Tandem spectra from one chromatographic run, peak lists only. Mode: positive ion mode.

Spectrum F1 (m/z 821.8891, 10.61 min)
- + (≤ 5 %): 811.3397, 774.1163, 452.8087, 295.8676, 245.1524, 157.1235
- ++ (5–20 %): 819.5490, 819.4150, 818.9073, 818.5855, 818.4786, 806.8957, 806.2349, 802.8844, 802.2081, 797.2680, 785.5198, 769.5262, 712.0560, 706.4936, 685.4407, 477.7985, 337.1036, 313.2049, 258.1544, 87.0454
- +++ (20–50 %): 820.2365, 819.8919, 706.1455
- ++++ (> 50 %): 821.8866

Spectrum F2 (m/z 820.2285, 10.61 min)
- +++ (20–50 %): 818.2538, 817.8832, 817.5578, 817.2277, 817.0596, 816.0836, 806.5922, 803.6578, 785.5030, 767.8383, 759.1451, 706.1406, 685.4387, 590.3814, 505.1585, 491.3264, 487.3282, 441.2975, 366.8868, 359.2108, 158.9656, 117.0905
- ++++ (> 50 %): 818.5671, 816.5632, 706.4863, 87.0422

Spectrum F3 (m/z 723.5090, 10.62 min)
- ++ (5–20 %): 720.5173, 720.4749, 720.0107, 718.8195, 706.8304, 706.4940, 706.0972, 686.4449, 466.3118, 438.3015, 343.8974, 287.1872, 259.1648, 226.9555, 203.1281, 185.1157, 175.1339, 117.0922, 99.0799, 81.0319
- +++ (20–50 %): 723.5038, 721.5056, 706.1601, 87.0451
- ++++ (> 50 %): 685.4406

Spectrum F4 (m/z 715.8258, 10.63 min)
- ++ (5–20 %): 714.1693, 713.8448, 712.9815, 712.8175, 712.3818, 706.8629, 679.4570, 646.8478, 553.8568, 447.2903, 445.2841, 409.2647, 401.9564, 379.2524, 375.2507, 339.8937, 296.1970, 286.8611, 258.9519, 257.1603, 175.0367, 158.1052, 157.1018, 113.1361, 101.0728
- +++ (20–50 %): 712.4915, 712.1342
- ++++ (> 50 %): 715.8197

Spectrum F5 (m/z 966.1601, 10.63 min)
- ++ (5–20 %): 962.6351, 944.1711, 938.9464, 932.1263, 931.6061, 921.5461, 822.5617, 803.1973, 746.5849, 729.4888, 706.8299, 706.5001, 659.4688, 563.3850, 522.2868, 514.9963, 490.6750, 375.7304, 284.1610, 235.1604, 184.8949, 177.1249, 165.0446
- +++ (20–50 %): 964.1822, 963.6882, 963.2654, 963.1838, 961.6722, 942.6514, 707.1573, 706.1729, 589.6823, 487.3328, 337.1033, 90.9818
- ++++ (> 50 %): 966.1609

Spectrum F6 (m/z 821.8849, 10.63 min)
- + (≤ 5 %): 818.5716, 816.2170, 799.1296, 787.2159, 786.5324, 706.5381, 706.4920, 686.8065, 655.9147, 649.4332, 647.4927, 540.3578, 467.8112, 345.2216, 337.1205, 233.1731, 215.1640, 206.1375, 117.0888
- ++ (5–20 %): 820.3271, 819.9014, 819.2716, 806.8922, 707.1638, 685.4552, 203.1301, 200.1213, 87.0430
- +++ (20–50 %): 820.2405
- ++++ (> 50 %): 821.8920

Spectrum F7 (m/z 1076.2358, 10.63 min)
- + (≤ 5 %): 1071.8041, 1067.2788, 1065.2732, 1052.7644, 1037.7151, 1025.7556, 944.0756, 932.1524, 874.0227, 762.9103, 750.1652, 711.9839, 706.4925, 706.1495, 563.3997, 458.2085, 432.9787, 359.2185, 280.9984, 273.1911, 216.9203, 150.9312
- ++ (5–20 %): 1074.2024, 1073.2419, 1053.2245, 1048.7373, 1048.2386, 1047.7507, 1037.1709, 959.0682, 873.0538, 338.1106, 99.0851, 81.0317
- +++ (20–50 %): 1073.7708
- ++++ (> 50 %): 1076.2423

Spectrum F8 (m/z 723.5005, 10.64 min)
- ++ (5–20 %): 720.9947, 720.5003, 717.8369, 706.8246, 563.3697, 503.3207, 356.2121, 337.1097, 229.1401, 203.1312, 175.1335, 117.0900, 101.0954
- +++ (20–50 %): 721.4920, 706.4863, 706.1539, 686.4464, 87.0448
- ++++ (> 50 %): 723.5026, 685.4417

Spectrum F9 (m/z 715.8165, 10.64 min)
- ++ (5–20 %): 713.8304, 713.4833, 712.7911, 710.0318, 622.4213, 621.4126, 583.3918, 496.8363, 480.9656, 467.2693, 439.2941, 438.2973, 437.2012, 353.9004, 337.1072, 286.8615, 279.1944, 247.1612, 200.1216, 101.1004, 97.0659
- +++ (20–50 %): 714.1558, 712.4744, 712.1537, 670.4789, 661.4402, 496.2935, 408.2595, 313.2092, 306.2119, 206.1464
- ++++ (> 50 %): 715.8066

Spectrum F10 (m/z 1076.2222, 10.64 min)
- + (≤ 5 %): 1054.2406, 1053.7089, 1052.7214, 1047.9418, 1043.3832, 1025.2230, 999.0358, 990.1840, 989.5350, 884.8043, 839.0193, 767.4220, 740.4650, 740.1700, 706.1543, 699.5159, 679.4777, 604.4228, 559.3666, 420.8858, 414.0613, 356.9969, 299.0578, 293.1992, 222.2703, 186.1246
- ++ (5–20 %): 1074.2662, 1073.7715, 1073.6669, 1073.2482, 1053.2319, 1048.7239, 1048.2372, 1047.7201, 748.6052
- ++++ (> 50 %): 1076.2351

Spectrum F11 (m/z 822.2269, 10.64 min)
- ++ (5–20 %): 820.3706, 819.5670, 818.8901, 818.5776, 818.2472, 806.5485, 798.5604, 769.5230, 756.9872, 707.5164, 706.2433, 706.1410, 699.4789, 456.2073, 452.3090, 337.1067, 295.8640, 265.0934, 258.1655, 229.1490, 221.1541, 101.0736, 87.0460, 81.0320
- +++ (20–50 %): 820.5682, 820.2304, 819.9040
- ++++ (> 50 %): 822.2201

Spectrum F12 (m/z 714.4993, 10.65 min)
- ++ (5–20 %): 711.7274, 711.3073, 707.4497, 644.9518, 582.8753, 495.8206, 325.2172, 254.1765, 215.1579, 200.1183, 158.9640
- +++ (20–50 %): 714.4915, 712.9766, 711.8150, 711.6227, 711.4050, 524.3691, 496.3207, 408.2659, 345.2375, 258.1659, 257.1658, 233.1830, 227.8144, 203.1402, 157.1096, 97.0624
- ++++ (> 50 %): 712.4846, 712.1470, 711.4796, 711.1561, 175.1306

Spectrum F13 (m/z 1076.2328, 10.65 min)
- + (≤ 5 %): 1073.6525, 1072.3284, 1049.2334, 1047.1494, 1040.9622, 1037.7383, 873.1205, 821.9099, 821.0567, 801.5601, 770.8384, 765.4790, 733.5001, 707.6696, 706.1759, 699.4672, 551.6718, 370.2283, 356.2475, 329.1759, 310.2020, 269.0269, 261.1684, 226.9498, 203.1272, 145.0796
- ++ (5–20 %): 1052.7264, 1048.2341, 1047.7410, 158.1362, 117.0879, 87.0436
- +++ (20–50 %): 1074.2424, 1073.7567, 1073.2455
- ++++ (> 50 %): 1076.2324

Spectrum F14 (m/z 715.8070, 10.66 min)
- ++ (5–20 %): 714.2123, 713.5646, 712.1489, 661.8766, 655.5867, 614.8835, 583.4045, 563.3826, 465.2872, 445.2831, 424.2563, 261.7089, 226.9513, 203.1256, 185.1063, 157.1231, 117.0947, 115.0716, 81.0487
- +++ (20–50 %): 713.8304, 713.7611, 713.1548, 679.4458, 387.2283, 228.8184, 87.0442
- ++++ (> 50 %): 715.8141, 712.4752

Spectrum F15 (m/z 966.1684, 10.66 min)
- ++ (5–20 %): 962.1517, 961.6744, 961.6290, 959.2283, 942.5493, 931.6154, 918.6317, 908.3071, 885.1630, 874.0988, 861.2413, 726.4890, 715.8233, 604.3908, 532.9178, 500.7891, 483.7934, 448.9787, 440.1412, 420.8986, 327.2101, 305.1578, 251.8478, 215.1613, 186.1209, 106.9534
- +++ (20–50 %): 964.6506, 964.1868, 962.6456, 921.6032, 698.8511, 625.4112, 338.1054, 235.1592
- ++++ (> 50 %): 963.6766, 963.1791

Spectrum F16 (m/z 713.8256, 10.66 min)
- ++ (5–20 %): 710.7761, 700.8269, 682.8372, 617.4036, 563.3600, 367.1456, 363.9125, 306.8719, 292.2235, 247.8266, 234.1823, 175.1324, 162.9990, 157.1244, 141.0629
- +++ (20–50 %): 711.4120, 710.8183, 676.7798, 545.8669, 544.9667, 408.2643, 337.1047, 273.1412, 229.1504, 214.1469, 99.0746
- ++++ (> 50 %): 712.1426, 711.8109, 711.4834

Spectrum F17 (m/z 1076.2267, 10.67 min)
- + (≤ 5 %): 1073.6064, 1073.4503, 1073.3499, 1071.0967, 1068.8773, 1063.6086, 1054.2061, 1053.7351, 1053.2310, 1049.2175, 1046.7113, 999.6833, 988.6516, 982.2927, 901.4115, 879.9166, 879.6098, 679.4769, 561.3781, 535.3220, 474.9720, 357.1809, 306.9929, 241.0018, 175.1332, 87.0292
- ++ (5–20 %): 1073.8151, 1073.7467, 1073.2528, 1052.7098, 1048.2584, 1047.7106, 337.0975, 203.1243
- +++ (20–50 %): 1074.2407
- ++++ (> 50 %): 1076.2274

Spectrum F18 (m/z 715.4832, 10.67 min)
- ++ (5–20 %): 713.8110, 713.1590, 712.8128, 697.9761, 647.1450, 603.4128, 583.3905, 563.3966, 561.3663, 437.7856, 417.2409, 399.2314, 337.0951, 326.8930, 301.1897, 200.1176, 186.1063, 177.1024, 162.9987, 99.0783
- +++ (20–50 %): 712.4656, 712.1431, 379.2422, 316.2123, 157.1198, 117.0893
- ++++ (> 50 %): 715.4855, 87.0439

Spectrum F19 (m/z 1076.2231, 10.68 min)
- + (≤ 5 %): 1073.8362, 1073.0049, 1065.3148, 1053.9952, 1053.7261, 1053.2859, 1053.2097, 1048.7557, 1010.1990, 997.5320, 990.2228, 967.8928, 909.5635, 907.9513, 903.6515, 866.9686, 778.1712, 505.3159, 475.2955, 372.2099, 365.1338, 261.1586, 258.1618, 200.1200, 190.0145, 117.0861, 99.0850, 81.0296
- ++ (5–20 %): 1074.2531, 1073.7339, 1073.2588, 1052.7225, 1048.2374, 1047.7085, 87.0431
- ++++ (> 50 %): 1076.2220

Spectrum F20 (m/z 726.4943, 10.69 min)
- + (≤ 5 %): 724.9929, 724.5190, 724.2522, 724.0234, 707.1553, 687.4412, 686.3645, 679.4505, 647.9245, 506.3365, 505.3332, 496.3277, 287.1810, 229.1440, 200.1209, 117.0909
- ++ (5–20 %): 726.4907, 724.1674, 723.8297, 723.4921, 723.1646, 707.4763, 706.8217, 686.4335, 87.0438
- +++ (20–50 %): 706.4843, 706.1509, 685.4360
- ++++ (> 50 %): 724.8175

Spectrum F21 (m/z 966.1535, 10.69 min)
- + (≤ 5 %): 943.4669, 943.1562, 916.1176, 879.9285, 879.5869, 834.9734, 833.5692, 810.8763, 777.5393, 707.8572, 606.3890, 565.0730, 557.0214, 498.9054, 362.9296, 308.9651, 293.2434, 273.1840, 253.1499, 157.1198
- ++ (5–20 %): 963.1686, 962.6440, 962.1678, 943.5857, 942.6348, 931.0986, 921.6513, 917.9318, 828.8139, 815.8843, 678.7327, 441.3091, 337.1019, 329.1330
- +++ (20–50 %): 963.6766
- ++++ (> 50 %): 966.1597

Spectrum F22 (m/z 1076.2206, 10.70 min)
- + (≤ 5 %): 1074.6216, 1074.3406, 1074.0428, 1073.6512, 1073.5645, 1072.2681, 1069.7412, 1053.7327, 1052.7168, 1043.3313, 1032.9552, 1008.1113, 996.2078, 945.4046, 863.5491, 844.5863, 839.6133, 718.0953, 634.1690, 579.0465, 543.3799, 432.9799, 341.1995, 338.0119, 320.2102, 311.2126, 226.9503, 99.0792
- ++ (5–20 %): 1074.2491, 1073.2423, 1053.2218, 1048.2230, 1047.7252, 87.0442
- +++ (20–50 %): 1073.7405
- ++++ (> 50 %): 1076.2235

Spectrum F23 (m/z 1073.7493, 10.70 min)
- ++ (5–20 %): 1071.3524, 1071.2706, 1071.0485, 1069.7108, 1066.5012, 1055.3771, 1053.6672, 1048.2236, 1043.2775, 1042.3705, 935.7355, 866.6022, 796.5356, 733.4725, 488.9806, 417.2504, 365.1336, 357.1891, 340.0275, 261.1729, 228.9606, 226.9514, 214.1147, 203.1263, 200.1290, 157.1026, 81.0344
- +++ (20–50 %): 1053.7267, 1053.2249, 87.0430
- ++++ (> 50 %): 1073.7401

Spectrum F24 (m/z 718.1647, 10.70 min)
- ++ (5–20 %): 716.4904, 715.6346, 715.1501, 679.4547, 621.4255, 561.3615, 494.3188, 466.8278, 458.8111, 448.2893, 402.9439, 380.2523, 379.7433, 343.8817, 337.1067, 325.2264, 313.2031, 305.8712, 302.2216, 266.8509, 247.7978, 212.9793, 175.1292, 126.1015, 117.0930, 88.0454, 81.0311
- +++ (20–50 %): 87.0428
- ++++ (> 50 %): 716.1467, 715.8137, 715.4763

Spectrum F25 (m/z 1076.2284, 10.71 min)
- + (≤ 5 %): 1073.0768, 1072.2965, 1070.7782, 1059.2219, 1054.2263, 1053.7465, 1053.2043, 1053.1075, 1052.7214, 1049.2362, 1042.9767, 1040.2122, 1023.7162, 923.3177, 912.6059, 911.6347, 849.4713, 823.5432, 815.0455, 756.5216, 741.5254, 737.4982, 725.5023, 450.2678, 296.9129, 255.1544, 233.1700, 226.9530, 175.1391, 171.1008, 87.0459
- ++ (5–20 %): 1074.2483, 1073.7549, 1073.2496
- ++++ (> 50 %): 1076.2241

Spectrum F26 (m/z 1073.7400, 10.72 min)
- +++ (20–50 %): 1071.2651, 1069.2056, 1068.1471, 1064.4248, 1054.6661, 1053.1339, 1008.4638, 988.6584, 986.4097, 970.6625, 969.6281, 881.5888, 853.5807, 706.1385, 677.4322, 357.1909, 349.2610, 314.9820, 284.7848, 268.9412, 239.2128, 233.1695, 230.1479, 216.9218, 203.1270
- ++++ (> 50 %): 1073.7432, 1053.7092, 1053.2272, 1052.7399, 226.9525, 101.0950, 99.0795, 87.0440

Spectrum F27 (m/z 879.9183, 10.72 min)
- ++ (5–20 %): 878.1162, 877.8634, 875.0999, 864.5165, 852.9918, 844.5552, 837.0922, 823.2105, 757.8718, 751.1919, 640.9452, 628.0770, 539.8475, 538.0948, 510.8435, 509.3669, 498.3229, 411.9349, 388.0638, 361.2093, 216.9220
- +++ (20–50 %): 877.9423, 877.2501, 876.6353, 866.8922, 864.6097, 850.2834, 844.0457, 821.4951, 706.7966, 706.4785, 706.1581, 429.2763, 338.1076, 258.0461
- ++++ (> 50 %): 878.2724

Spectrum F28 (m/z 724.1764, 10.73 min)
- ++ (5–20 %): 721.1799, 706.8165, 706.4722, 706.1422, 679.4623, 621.4183, 563.3777, 496.3322, 447.2899, 409.2627, 363.9103, 345.2304, 244.1679, 233.1754
- +++ (20–50 %): 724.1733, 722.5161, 721.5059, 686.4365, 525.3571, 467.3192, 117.0905, 87.0454
- ++++ (> 50 %): 685.4301

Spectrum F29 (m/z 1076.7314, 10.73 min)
- + (≤ 5 %): 1074.0990, 1073.4159, 1069.0944, 1053.7175, 1052.7177, 1048.2482, 1030.3833, 1027.7136, 1026.6150, 1024.7096, 989.1521, 971.7317, 853.5805, 737.4860, 706.4764, 649.4187, 563.3754, 505.3544, 457.2723, 445.2619, 389.2511, 342.2013, 319.2098, 241.1064, 203.1153, 186.1232, 145.0837, 81.0296
- ++ (5–20 %): 1074.7496, 1074.2534, 1073.2446, 1053.2395, 1047.7303, 87.0440
- +++ (20–50 %): 1073.7454
- ++++ (> 50 %): 1076.7361

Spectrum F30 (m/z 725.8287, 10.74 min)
- + (≤ 5 %): 718.5110, 718.1702, 686.4348, 679.4590, 621.4207, 505.3246, 467.3108, 447.2972, 438.2897, 325.2142, 316.2041, 305.8741, 273.1873, 267.1784, 233.1720, 186.1214, 157.1169
- ++ (5–20 %): 724.1718, 723.8387, 723.4934, 723.1647, 706.4835, 706.1484, 685.4373, 87.0437
- ++++ (> 50 %): 725.8284

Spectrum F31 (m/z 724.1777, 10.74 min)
- ++ (5–20 %): 722.1691, 525.3492, 438.2747, 437.2836, 364.2561, 302.2109, 117.0905, 115.0771, 81.0313
- +++ (20–50 %): 721.8249, 721.5120, 706.1476, 686.4296, 679.4481, 447.2890, 363.9120, 273.1850, 244.1626, 175.1322, 99.0818, 87.0434
- ++++ (> 50 %): 724.1817, 685.4269

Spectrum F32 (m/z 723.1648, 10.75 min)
- +++ (20–50 %): 721.5067, 718.1654, 686.4463, 679.4527, 640.9307, 621.4144, 505.3260, 447.2893, 438.2863, 409.2669, 305.8696, 247.8315, 244.1652, 229.1449, 197.1154, 186.1254, 175.1314, 117.0879, 99.0791
- ++++ (> 50 %): 723.1578, 685.4319, 87.0433

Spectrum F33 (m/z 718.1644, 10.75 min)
- ++ (5–20 %): 716.5179, 715.1497, 679.4705, 563.3689, 554.3635, 526.3494, 495.3276, 466.3014, 452.2794, 447.2889, 437.2765, 409.2677, 383.2762, 340.2371, 337.0985, 325.2079, 273.1862, 244.1642, 243.1585, 166.1389, 157.1204
- +++ (20–50 %): 716.1545, 505.3377, 438.7866, 331.2234, 247.8331, 233.1720, 215.1434, 186.1223, 117.0916, 101.0941, 99.0819, 81.0305
- ++++ (> 50 %): 715.8107, 715.4858, 87.0429

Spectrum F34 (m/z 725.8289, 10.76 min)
- + (≤ 5 %): 723.4937, 718.5026, 718.1713, 706.4735, 706.1565, 686.4316, 679.4594, 621.4197, 467.3057, 447.2896, 389.2509, 325.2180, 306.2047, 273.1835, 267.1779, 247.8284, 244.1668, 233.1707, 200.1213, 175.1313, 101.0948, 99.0806, 87.0433, 81.0296
- ++ (5–20 %): 724.1728, 723.8381, 723.1541, 685.4362, 117.0906
- ++++ (> 50 %): 725.8286

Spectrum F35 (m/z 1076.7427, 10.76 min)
- + (≤ 5 %): 1074.9524, 1055.2269, 1053.6962, 1053.2004, 1052.7130, 1042.0197, 1000.6986, 1000.3117, 911.6277, 911.1935, 854.5952, 822.5339, 795.5316, 792.2144, 743.0605, 737.4968, 621.4204, 563.3775, 526.9924, 503.3185, 448.2905, 430.2709, 389.2525, 320.8677, 313.9208, 258.9610, 258.1592, 200.1216, 157.1019, 117.0929
- ++ (5–20 %): 1074.7671, 1074.2543, 1073.7455, 1073.2391, 87.0436
- ++++ (> 50 %): 1076.7427

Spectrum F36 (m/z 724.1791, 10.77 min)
- ++ (5–20 %): 718.5187, 505.3280, 363.9248, 267.1760, 247.8307, 215.1437, 99.0799
- +++ (20–50 %): 686.4288, 680.4613, 679.4571, 621.4117, 583.3936, 496.3246, 467.3044, 447.2942, 438.2858, 389.2534, 325.2198, 302.2088, 175.1345, 87.0432
- ++++ (> 50 %): 724.1826, 685.4349, 117.0905

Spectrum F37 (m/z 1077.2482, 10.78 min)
- + (≤ 5 %): 1075.0637, 1074.6245, 1073.2252, 1053.6844, 1053.2194, 1052.6890, 1048.7196, 1047.7172, 1030.2101, 1020.3943, 1010.6599, 970.6786, 969.6765, 911.6173, 854.5787, 795.5640, 737.5099, 726.1788, 679.9753, 589.3973, 563.3104, 497.7940, 473.2722, 359.2152, 337.1102, 259.1689, 222.1932, 197.1198, 88.0458
- ++ (5–20 %): 1075.2717, 1074.7810, 1074.2673, 1073.7449, 87.0453
- ++++ (> 50 %): 1077.2491, 1075.7256

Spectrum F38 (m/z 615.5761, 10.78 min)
- + (≤ 5 %): 613.4659, 613.4097, 612.1879, 610.9703, 610.6812, 607.4163, 604.6845, 595.4108, 574.3824, 573.3535, 573.0071, 570.9520, 559.5038, 550.9821, 516.3200, 515.3224, 508.9841, 437.2054, 365.1511, 242.9281, 227.0514, 203.1284, 200.9433, 168.0815
- ++ (5–20 %): 613.3350, 612.9003, 612.3861, 611.9227, 337.1042
- ++++ (> 50 %): 615.5770

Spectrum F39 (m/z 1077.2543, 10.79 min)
- + (≤ 5 %): 1075.5900, 1074.1627, 1073.7369, 1073.2213, 1073.1359, 1053.7539, 1052.7317, 1048.2115, 1047.7090, 1046.6996, 1028.7012, 1027.8495, 970.7039, 970.6675, 912.6229, 911.6494, 854.5884, 853.5771, 844.0629, 766.9688, 680.4667, 679.4622, 621.4499, 563.3661, 505.3389, 448.2867, 389.2511, 341.1922, 226.9378, 175.1324, 87.0430
- ++ (5–20 %): 1075.2719, 1074.7739, 1074.2578
- +++ (20–50 %): 1075.7217
- ++++ (> 50 %): 1077.2487

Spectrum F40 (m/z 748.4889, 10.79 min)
- + (≤ 5 %): 305.1526, 233.1732
- ++ (5–20 %): 746.3683, 746.3169, 745.1595, 744.8734, 744.8158, 729.5045, 727.1612, 726.8174, 726.4016, 725.7511, 725.1622, 724.8221, 723.2853, 709.0253, 706.4793, 706.1364, 693.5349, 643.4467, 616.5957, 615.5897, 545.0716, 359.2341, 337.1064, 336.7199, 316.0708, 244.1639, 240.8373, 157.1242
- +++ (20–50 %): 745.5128, 744.4928
- ++++ (> 50 %): 726.5012, 726.1708, 725.8337, 725.4985

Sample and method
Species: Homo sapiens
Acquired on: maXis
Study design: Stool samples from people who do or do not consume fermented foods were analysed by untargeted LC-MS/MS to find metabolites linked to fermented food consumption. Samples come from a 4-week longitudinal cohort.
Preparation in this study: Fecal extraction by standard SOP; Dionex UHPLC with Kinetex C18 column (50x2.1 mm), water/acetonitrile with 0.1% formic acid gradient, 13 min; Bruker maXis Impact HD qTOF, m/z 80-2000, data-dependent MS/MS.
Sample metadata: material: feces
Title: Danone fermentation study
